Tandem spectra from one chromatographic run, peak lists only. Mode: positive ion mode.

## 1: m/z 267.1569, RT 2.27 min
m/z            intensidade
267.1563       100.00
209.1172       7.28
183.1017       6.49
149.0960       5.75
145.1012       4.88
131.0853       5.35
129.1023       4.54
125.0961       4.61
125.0601       5.17
121.1016       4.61
109.0651       8.20
101.0598       6.95
99.0444        7.25
86.0970        6.17

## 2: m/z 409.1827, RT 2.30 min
m/z            intensidade
409.1824       100.00
279.1633       2.40
278.1607       21.96
239.2737       1.58
214.1403       1.70
201.1227       2.53
166.9010       1.66
156.9523       1.63
86.0969        1.70
73.8794        1.34
70.0657        2.62
59.9418        1.40
52.0180        1.09

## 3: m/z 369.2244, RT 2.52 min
m/z            intensidade
369.2241       100.00
363.9576       3.32
351.2135       9.87
146.8779       3.50
131.9546       3.33
110.9875       3.77
108.0500       3.30
95.0858        3.05
91.0069        2.95
86.0968        4.84
70.0656        4.71
65.9230        3.14

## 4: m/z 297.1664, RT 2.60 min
m/z            intensidade
297.1665       100.00
281.1359       4.96
250.9322       5.47
183.0881       5.01
181.0852       5.18
178.8555       4.88
128.1430       5.05
111.0805       6.72
107.0490       5.50
99.0443        6.51
95.0495        7.09
91.8876        8.28
74.0970        5.25
71.0497        6.19

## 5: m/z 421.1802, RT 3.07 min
m/z            intensidade
421.1830       10.08
376.3225       3.87
369.0616       3.99
299.0658       3.71
297.1889       3.63
234.0793       15.22
233.0757       100.00
208.0729       5.52
188.9823       4.07
137.0595       3.96
91.8880        5.07
74.0971        3.69

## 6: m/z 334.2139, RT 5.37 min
m/z            intensidade
334.2143       23.61
318.2398       6.63
311.3531       5.27
256.7963       4.08
226.2442       3.60
220.1303       20.01
206.1148       100.00
194.1152       4.74
164.1633       3.41
127.0915       3.90
97.0116        3.36
90.9771        7.50
81.0191        5.98
80.9485        6.33

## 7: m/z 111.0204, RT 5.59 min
m/z            intensidade
98.0075        15.34
97.0098        33.28
96.0096        9.02
90.9482        3.04
89.0023        36.69
88.0046        65.72
87.0045        100.00
78.9996        2.75
77.9992        13.53
72.9378        3.54
70.0658        4.62
69.0454        2.45
60.0452        3.13
56.9655        5.49

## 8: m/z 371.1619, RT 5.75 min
m/z            intensidade
371.1618       100.00
363.2315       4.81
314.1292       4.89
285.0086       7.59
268.9784       4.79
236.9062       5.21
219.2656       4.21
158.9638       4.54
133.0857       4.44
128.8940       4.50
91.0578        14.47
90.9770        52.73
83.9046        3.34
73.0473        4.85

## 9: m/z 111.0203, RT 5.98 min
m/z            intensidade
100.0114       2.22
98.0075        18.81
97.0098        43.41
96.0096        9.01
90.9481        2.01
89.0023        36.65
88.0046        87.84
87.0044        100.00
79.0183        1.69
78.9994        2.52
77.9992        16.28
72.9377        3.53
70.0657        2.29
56.9655        1.67

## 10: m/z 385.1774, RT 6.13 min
m/z            intensidade
385.1774       100.00
91.8881        10.80
90.9770        9.02
72.9003        3.57
50.9825        3.47

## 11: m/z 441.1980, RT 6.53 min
m/z            intensidade
398.4821       2.78
374.2141       25.83
373.2108       100.00
179.1523       2.70
158.9642       7.47
142.0662       3.05
90.9771        19.43
89.0669        2.69

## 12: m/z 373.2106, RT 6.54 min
m/z            intensidade
373.2106       28.98
324.3537       5.72
239.1810       5.35
238.9072       8.74
236.9067       8.66
184.8881       6.51
178.0805       5.49
166.0907       5.95
158.9640       8.53
128.8297       5.71
119.8929       5.16
93.0010        5.63
91.8878        13.05
90.9771        100.00

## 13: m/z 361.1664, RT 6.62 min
m/z            intensidade
230.9571       6.26
228.9700       4.87
226.9514       19.41
184.8893       6.21
181.0147       5.48
163.0750       8.96
158.9639       47.75
131.0002       6.36
105.0336       5.14
91.8873        7.78
90.9770        100.00
80.9483        12.61

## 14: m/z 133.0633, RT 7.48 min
m/z            intensidade
133.0634       17.81
117.9596       26.95
103.8728       5.30
99.0063        6.02
98.0076        45.75
97.0800        5.54
97.0098        8.20
94.0527        6.02
90.0552        6.27
90.0012        28.69
89.0024        100.00
72.0813        13.99
65.0266        10.38

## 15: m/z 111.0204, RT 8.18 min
m/z            intensidade
98.0077        23.77
97.0099        30.15
89.0024        43.34
88.0047        100.00
83.0609        9.80
71.0611        12.85
70.0658        68.06
69.0454        34.29

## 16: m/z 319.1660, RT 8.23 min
m/z            intensidade
319.1661       100.00
317.0846       0.69
278.1397       1.00
252.8761       3.96
250.9151       0.79
237.1133       1.30
228.9554       0.71
214.2110       0.68
213.1132       0.96
184.8888       22.83
107.0603       0.71
90.9771        4.27
77.9012        0.56

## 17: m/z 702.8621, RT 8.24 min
m/z            intensidade
463.0201       2.50
459.8977       3.16
456.8096       2.80
362.9260       2.60
226.9514       46.41
185.0766       4.25
184.0731       100.00
158.9638       25.39
125.0000       5.10
90.9771        20.67
86.0970        12.02
60.0816        2.50
59.9523        1.80

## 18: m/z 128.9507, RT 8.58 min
m/z            intensidade
113.9638       62.30
111.9685       4.33
97.0079        1.69
96.0096        8.76
87.0045        100.00
86.0068        5.95
84.0449        1.81
77.9993        16.59
72.9376        1.00

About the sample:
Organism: Homo sapiens
MS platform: Q Exactive
Study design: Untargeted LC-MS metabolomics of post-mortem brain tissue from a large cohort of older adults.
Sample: material: brain tissue
Project: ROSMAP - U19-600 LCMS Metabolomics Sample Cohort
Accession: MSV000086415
